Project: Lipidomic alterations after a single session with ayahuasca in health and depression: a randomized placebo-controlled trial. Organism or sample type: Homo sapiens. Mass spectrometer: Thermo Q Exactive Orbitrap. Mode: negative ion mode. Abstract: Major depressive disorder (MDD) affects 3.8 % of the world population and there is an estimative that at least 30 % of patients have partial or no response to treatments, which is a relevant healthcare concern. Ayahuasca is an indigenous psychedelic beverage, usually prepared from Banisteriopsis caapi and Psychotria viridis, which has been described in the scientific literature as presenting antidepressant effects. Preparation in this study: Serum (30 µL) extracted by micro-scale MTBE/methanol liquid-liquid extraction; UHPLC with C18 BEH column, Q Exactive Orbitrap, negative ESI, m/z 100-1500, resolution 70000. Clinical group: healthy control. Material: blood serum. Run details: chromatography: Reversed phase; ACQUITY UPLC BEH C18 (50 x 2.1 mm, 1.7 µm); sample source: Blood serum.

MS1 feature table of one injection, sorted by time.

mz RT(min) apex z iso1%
276.943 8.24 1.2e5 - -
125.043 8.24 1.1e5 - -
186.114 8.24 1.1e5 - -
659.550 8.26 3.4e5 - -
833.518 8.26 2.3e5 - -
300.263 8.26 1.6e5 - -
270.252 8.26 1.5e5 - -
561.451 8.26 1.2e5 - -
532.287 8.26 1.1e5 - -
361.187 8.26 1.0e5 - -
165.041 8.26 8.0e4 - -
437.277 8.27 4.9e5 - -
381.338 8.27 2.5e5 - -
466.578 8.27 1.5e5 - -
357.192 8.27 1.3e5 - -
479.287 8.27 1.2e5 - -
855.592 8.27 1.2e5 - -
209.004 8.27 1.2e5 - -
129.019 8.27 1.2e5 - -
487.210 8.27 1.2e5 - -
340.294 8.27 9.0e4 - -
407.294 8.27 8.4e4 - -
199.046 8.28 1.6e5 - -
116.929 8.28 1.3e5 - -
182.989 8.28 1.2e5 - -
303.145 8.28 1.1e5 - -
376.892 8.28 8.6e4 - -
466.433 8.29 1.4e5 - -
359.208 8.29 1.0e5 - -
465.048 8.30 3.2e5 - -
298.157 8.30 1.7e5 - -
360.977 8.30 1.5e5 - -
371.170 8.30 1.2e5 - -
241.145 8.30 1.1e5 - -
408.287 8.30 9.9e4 - -
291.008 8.30 9.9e4 - -
599.215 8.30 9.5e4 - -
843.595 8.32 3.4e5 - -
465.035 8.32 3.4e5 - -
731.478 8.32 2.9e5 - -
537.488 8.32 2.8e5 - -
687.572 8.32 2.6e5 - -
817.579 8.32 2.1e5 - -
495.442 8.32 2.1e5 - -
473.282 8.32 2.0e5 - -
671.297 8.32 1.6e5 - -
691.560 8.32 1.5e5 - -
312.299 8.32 1.3e5 - -
197.963 8.32 1.1e5 - -
299.186 8.32 1.1e5 - -
255.949 8.32 9.4e4 - -
345.156 8.33 1.9e5 - -
217.108 8.33 1.5e5 - -
403.234 8.33 1.1e5 - -
301.166 8.34 1.0e5 - -
465.263 8.35 4.1e5 - -
465.570 8.35 3.6e5 - -
141.011 8.35 3.0e5 - -
268.902 8.35 1.5e5 - -
173.118 8.35 1.4e5 - -
126.905 8.37 1.7e5 - -
140.972 8.38 1.6e5 - -
466.041 8.38 1.4e5 - -
411.348 8.39 1.8e5 - -
203.029 8.39 1.6e5 - -
245.997 8.39 1.3e5 - -
227.129 8.39 1.2e5 - -
139.023 8.39 9.5e4 - -
276.943 8.40 1.7e5 - -
431.228 8.40 1.6e5 - -
182.989 8.40 1.4e5 - -
358.946 8.40 1.2e5 - -
267.233 8.41 1.6e5 - -
415.233 8.41 1.2e5 - -
141.011 8.43 3.3e5 - -
336.910 8.43 2.0e5 - -
364.986 8.43 1.5e5 - -
453.394 8.43 1.3e5 - -
627.341 8.43 1.2e5 - -
259.119 8.43 1.2e5 - -
403.197 8.43 1.2e5 - -
506.243 8.44 4.5e5 1 39
217.014 8.44 2.4e5 - -
525.330 8.44 1.6e5 - -
387.203 8.44 1.3e5 - -
466.337 8.45 3.0e5 - -
423.384 8.45 2.7e5 - -
647.511 8.45 2.4e5 - -
227.165 8.45 1.7e5 - -
466.047 8.45 1.5e5 - -
257.103 8.45 1.4e5 - -
141.024 8.45 1.4e5 - -
390.296 8.45 1.3e5 - -
155.108 8.45 1.1e5 - -
287.911 8.45 9.4e4 - -
337.236 8.46 4.0e5 - -
563.275 8.46 3.8e5 - -
168.030 8.46 1.8e5 - -
509.350 8.46 1.4e5 - -
463.293 8.48 2.5e5 - -
113.061 8.48 1.6e5 - -
687.542 8.48 1.6e5 - -
302.999 8.48 1.4e5 - -
407.186 8.48 1.3e5 - -
393.171 8.48 1.3e5 - -
301.011 8.48 1.3e5 - -
149.061 8.48 1.1e5 - -
168.020 8.48 1.1e5 - -
789.613 8.49 2.0e5 - -
140.972 8.49 1.9e5 - -
215.129 8.49 1.9e5 - -
157.051 8.49 1.5e5 - -
178.095 8.49 1.4e5 - -
343.176 8.49 1.4e5 - -
816.576 8.50 3.4e5 1 42
548.315 8.50 3.1e5 - -
407.265 8.50 2.2e5 - -
282.252 8.50 1.8e5 - -
329.161 8.50 1.8e5 - -
375.166 8.50 1.7e5 - -
248.080 8.50 1.4e5 - -
551.344 8.50 1.4e5 - -
271.228 8.50 1.3e5 - -
390.914 8.50 1.1e5 - -
141.012 8.51 2.5e5 - -
387.275 8.51 1.8e5 - -
517.280 8.51 1.8e5 - -
327.254 8.51 1.6e5 - -
194.989 8.51 1.6e5 - -
499.270 8.51 1.3e5 - -
116.080 8.51 9.7e4 - -
255.949 8.52 1.7e5 - -
317.197 8.52 1.0e5 - -
318.995 8.53 1.8e5 - -
225.150 8.53 9.8e4 - -
376.297 8.53 9.7e4 - -
391.305 8.55 3.9e5 - -
778.587 8.55 3.3e5 - -
855.592 8.55 2.8e5 - -
217.014 8.55 2.8e5 - -
522.239 8.55 2.4e5 - -
336.964 8.55 2.1e5 - -
593.516 8.55 2.1e5 - -
717.462 8.55 1.9e5 - -
366.270 8.55 1.5e5 - -
685.600 8.55 1.4e5 - -
373.187 8.56 2.3e5 - -
141.061 8.56 1.6e5 - -
331.176 8.56 1.3e5 - -
212.129 8.56 9.5e4 - -
465.034 8.57 4.7e5 - -
604.252 8.57 3.5e5 - -
621.208 8.57 2.7e5 - -
369.301 8.57 2.2e5 - -
241.145 8.57 1.8e5 - -
543.321 8.57 1.6e5 - -
418.913 8.57 1.5e5 - -
487.209 8.57 1.3e5 - -
301.166 8.57 1.3e5 - -
323.221 8.57 1.1e5 - -
174.992 8.57 1.1e5 - -
387.026 8.58 3.9e5 - -
137.027 8.58 3.7e5 - -
224.993 8.58 1.2e5 - -
141.011 8.59 3.4e5 - -
243.160 8.59 1.6e5 - -
467.230 8.59 1.1e5 - -
660.554 8.61 2.2e5 - -
360.977 8.61 1.9e5 - -
433.317 8.61 1.7e5 - -
141.092 8.61 1.3e5 - -
448.997 8.61 1.3e5 - -
460.331 8.62 2.7e5 - -
365.032 8.62 2.0e5 - -
331.140 8.62 1.9e5 - -
532.287 8.62 1.8e5 - -
301.078 8.62 1.4e5 - -
259.155 8.63 1.6e5 - -
567.224 8.63 1.6e5 - -
548.297 8.63 1.5e5 - -
529.269 8.63 1.4e5 - -
291.008 8.63 1.3e5 - -
341.196 8.63 1.3e5 - -
622.209 8.63 1.1e5 - -
521.277 8.64 4.1e5 - -
242.176 8.64 2.5e5 - -
421.309 8.64 2.5e5 - -
228.205 8.64 2.1e5 - -
835.535 8.64 1.8e5 - -
396.984 8.64 1.8e5 - -
201.077 8.64 1.6e5 - -
209.969 8.64 1.4e5 - -
603.306 8.64 1.4e5 - -
689.363 8.64 1.3e5 - -
351.221 8.64 1.1e5 - -
408.287 8.66 2.0e5 - -
393.171 8.66 1.6e5 - -
217.089 8.66 1.5e5 - -
283.192 8.66 1.3e5 - -
285.135 8.66 1.2e5 - -
